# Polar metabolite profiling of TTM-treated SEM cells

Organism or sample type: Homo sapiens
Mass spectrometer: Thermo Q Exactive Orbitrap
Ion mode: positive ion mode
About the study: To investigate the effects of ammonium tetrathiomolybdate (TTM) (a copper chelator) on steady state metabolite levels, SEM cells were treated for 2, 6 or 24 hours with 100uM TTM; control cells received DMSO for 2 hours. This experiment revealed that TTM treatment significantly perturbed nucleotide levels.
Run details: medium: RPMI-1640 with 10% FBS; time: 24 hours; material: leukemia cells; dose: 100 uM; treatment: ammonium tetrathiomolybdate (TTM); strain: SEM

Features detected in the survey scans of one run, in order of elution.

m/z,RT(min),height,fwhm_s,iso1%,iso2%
331.045,7.97,3.0e5,7,-,-
144.175,7.97,2.4e5,82,-,-
377.100,7.99,4.0e5,11,-,-
203.080,8.01,8.6e5,8,-,-
200.104,8.01,7.5e5,40,-,-
127.051,8.01,6.6e5,20,-,-
185.048,8.03,8.9e5,15,-,-
203.081,8.03,5.3e5,20,-,-
221.066,8.03,4.4e5,23,-,-
186.054,8.05,8.8e5,15,-,-
269.040,8.05,4.3e5,20,-,-
118.050,8.05,2.8e5,11,-,-
168.139,8.05,2.1e5,76,-,-
315.119,8.07,8.2e5,24,-,-
251.124,8.07,7.1e5,49,-,-
180.087,8.07,5.8e5,21,-,-
313.104,8.07,5.7e5,28,-,-
179.082,8.07,5.4e5,62,-,-
239.103,8.07,5.3e5,48,-,-
376.136,8.07,5.1e5,11,-,-
403.136,8.07,5.0e5,26,-,-
128.035,8.07,4.1e5,26,-,-
345.130,8.07,3.9e5,29,-,-
270.098,8.07,3.4e5,85,-,-
354.084,8.07,3.3e5,14,-,-
287.088,8.09,8.6e5,15,-,-
166.072,8.09,8.5e5,25,-,-
216.051,8.09,8.3e5,28,-,-
344.099,8.09,7.5e5,23,-,-
241.082,8.09,7.4e5,29,-,-
307.114,8.09,7.3e5,10,-,-
300.072,8.09,7.1e5,25,-,-
284.077,8.09,6.3e5,29,-,-
348.130,8.09,5.6e5,30,-,-
124.040,8.09,5.5e5,22,-,-
164.056,8.09,5.5e5,16,-,-
248.113,8.09,5.4e5,30,-,-
336.130,8.09,5.4e5,63,-,-
363.050,8.09,5.2e5,13,-,-
344.065,8.09,5.1e5,10,-,-
165.055,8.09,5.0e5,10,-,-
168.043,8.09,4.7e5,15,-,-
284.088,8.09,4.6e5,11,-,-
326.108,8.09,4.4e5,22,-,-
404.120,8.09,4.4e5,38,-,-
254.066,8.09,4.3e5,31,-,-
258.061,8.09,4.2e5,26,-,-
233.066,8.09,4.2e5,18,-,-
227.067,8.09,3.9e5,28,-,-
279.119,8.09,3.6e5,24,-,-
297.109,8.09,3.4e5,36,-,-
263.124,8.09,3.2e5,13,-,-
282.061,8.09,3.0e5,13,-,-
270.061,8.09,3.0e5,30,-,-
138.032,8.09,3.0e5,13,-,-
268.093,8.09,3.0e5,11,-,-
424.146,8.09,2.9e5,66,-,-
119.034,8.09,2.9e5,8,-,-
355.114,8.09,2.8e5,28,-,-
208.072,8.09,2.8e5,10,-,-
430.136,8.09,2.7e5,20,-,-
224.056,8.09,2.6e5,10,-,-
112.095,8.09,2.6e5,164,-,-
96.045,8.09,2.5e5,13,-,-
431.145,8.09,2.4e5,7,-,-
301.104,8.10,9.1e5,34,-,-
337.020,8.10,9.0e5,14,-,-
275.088,8.10,8.4e5,28,-,-
196.061,8.10,8.1e5,13,-,-
305.098,8.10,6.7e5,14,-,-
218.066,8.10,6.4e5,29,-,-
319.114,8.10,6.1e5,32,-,-
359.109,8.10,6.1e5,20,-,-
343.114,8.10,6.1e5,34,-,-
374.109,8.10,6.0e5,24,-,-
283.093,8.10,5.9e5,26,-,-
193.082,8.10,5.8e5,13,-,-
175.072,8.10,5.4e5,17,-,-
138.055,8.10,5.1e5,78,-,-
146.082,8.10,5.1e5,75,-,-
268.082,8.10,5.0e5,26,-,-
330.082,8.10,4.6e5,30,-,-
330.119,8.10,4.4e5,22,-,-
269.077,8.10,4.4e5,74,-,-
206.066,8.10,4.3e5,11,-,-
346.094,8.10,4.2e5,23,-,-
185.045,8.10,4.1e5,18,-,-
311.088,8.10,4.0e5,22,-,-
190.035,8.10,4.0e5,18,-,-
218.103,8.10,3.8e5,44,-,-
388.125,8.10,3.7e5,24,-,-
434.130,8.10,3.5e5,29,-,-
188.056,8.10,3.4e5,36,-,-
98.097,8.10,3.4e5,129,-,-
402.104,8.10,3.4e5,16,-,-
390.104,8.10,3.3e5,34,-,-
372.093,8.10,3.3e5,63,-,-
332.109,8.10,3.3e5,58,-,-
349.125,8.10,3.2e5,41,-,-
158.045,8.10,3.2e5,33,-,-
410.043,8.10,3.1e5,15,-,-
136.061,8.10,3.0e5,10,-,-
445.147,8.10,3.0e5,15,-,-
414.104,8.10,3.0e5,33,-,-
378.140,8.10,2.9e5,54,-,-
89.108,8.10,2.9e5,11,-,-
401.120,8.10,2.9e5,17,-,-
385.125,8.10,2.8e5,16,-,-
345.094,8.10,2.8e5,16,-,-
281.077,8.10,2.7e5,6,-,-
277.112,8.10,2.6e5,23,-,-
312.072,8.10,2.6e5,17,-,-
87.092,8.10,2.5e5,63,-,-
438.125,8.10,2.5e5,14,-,-
176.056,8.10,2.5e5,15,-,-
217.091,8.10,2.4e5,9,-,-
297.028,8.12,6.7e5,11,-,-
276.072,8.12,5.3e5,25,-,-
398.073,8.12,5.1e5,10,-,-
281.068,8.12,4.9e5,20,-,-
306.083,8.12,3.9e5,37,-,-
342.082,8.12,3.6e5,32,-,-
360.093,8.12,3.5e5,55,-,-
366.141,8.12,3.3e5,63,-,-
227.056,8.12,3.0e5,9,-,-
327.119,8.12,3.0e5,37,-,-
213.051,8.12,2.9e5,30,-,-
173.021,8.12,2.7e5,8,-,-
342.130,8.12,2.6e5,9,-,-
240.051,8.12,2.2e5,10,-,-
183.041,8.14,8.7e5,13,-,-
314.088,8.14,7.8e5,29,-,-
335.109,8.14,6.6e5,20,-,-
296.098,8.14,4.8e5,14,-,-
295.051,8.14,4.4e5,11,-,-
162.040,8.14,4.3e5,8,-,-
333.082,8.14,4.1e5,28,-,-
268.046,8.14,4.1e5,10,-,-
308.013,8.14,4.1e5,22,-,-
333.130,8.14,3.8e5,74,-,-
245.085,8.14,3.7e5,32,-,-
487.088,8.14,3.5e5,6,-,-
207.098,8.14,3.5e5,32,-,-
378.152,8.14,3.3e5,8,-,-
361.125,8.14,3.1e5,48,-,-
389.120,8.14,2.9e5,15,-,-
366.103,8.14,2.3e5,6,-,-
324.093,8.16,8.7e5,32,-,-
125.035,8.16,6.7e5,11,-,-
215.075,8.16,5.7e5,26,-,-
181.061,8.16,5.3e5,18,-,-
188.092,8.16,4.7e5,41,-,-
376.125,8.16,4.2e5,55,-,-
299.124,8.16,3.3e5,23,-,-
127.039,8.16,3.3e5,11,-,-
239.067,8.16,2.8e5,44,-,-
356.119,8.16,2.7e5,25,-,-
166.061,8.16,2.5e5,6,-,-
230.086,8.16,2.2e5,7,-,-
110.024,8.18,8.2e5,20,-,-
302.054,8.18,6.1e5,21,-,-
287.077,8.18,5.1e5,32,-,-
315.081,8.18,5.0e5,23,-,-
226.093,8.18,3.8e5,13,-,-
400.125,8.18,3.3e5,25,-,-
386.109,8.18,3.2e5,59,-,-
470.131,8.18,3.1e5,14,-,-
332.076,8.20,4.3e5,13,-,-
406.135,8.20,3.4e5,29,-,-
329.099,8.22,4.1e5,54,-,-
666.134,8.22,3.7e5,14,-,-
123.100,8.22,3.0e5,97,-,-
306.015,8.24,8.9e5,23,-,-
246.061,8.24,5.5e5,18,-,-
231.048,8.24,2.3e5,25,-,-
304.067,8.24,2.2e5,10,-,-
267.098,8.24,1.8e5,8,-,-
124.063,8.28,2.5e5,20,-,-
147.040,8.30,6.0e5,10,-,-
457.305,8.30,3.1e5,25,-,-
269.066,8.30,3.0e5,21,-,-
381.151,8.30,2.3e5,13,-,-
448.052,8.31,7.2e5,9,-,-
299.088,8.31,6.9e5,22,-,-
275.124,8.31,5.4e5,29,-,-
247.140,8.31,3.6e5,15,-,-
450.049,8.31,3.6e5,6,-,-
253.082,8.31,3.5e5,79,-,-
196.074,8.31,3.4e5,17,-,-
503.052,8.31,3.0e5,5,-,-
337.125,8.31,2.9e5,20,-,-
230.140,8.31,2.8e5,83,-,-
286.056,8.31,2.5e5,8,-,-
347.118,8.31,2.5e5,10,-,-
331.045,8.31,2.4e5,11,-,-
375.141,8.31,2.3e5,9,-,-
420.115,8.31,2.0e5,13,-,-
499.058,8.33,8.2e5,8,-,-
719.060,8.33,7.5e5,7,-,-
336.054,8.33,7.4e5,9,-,-
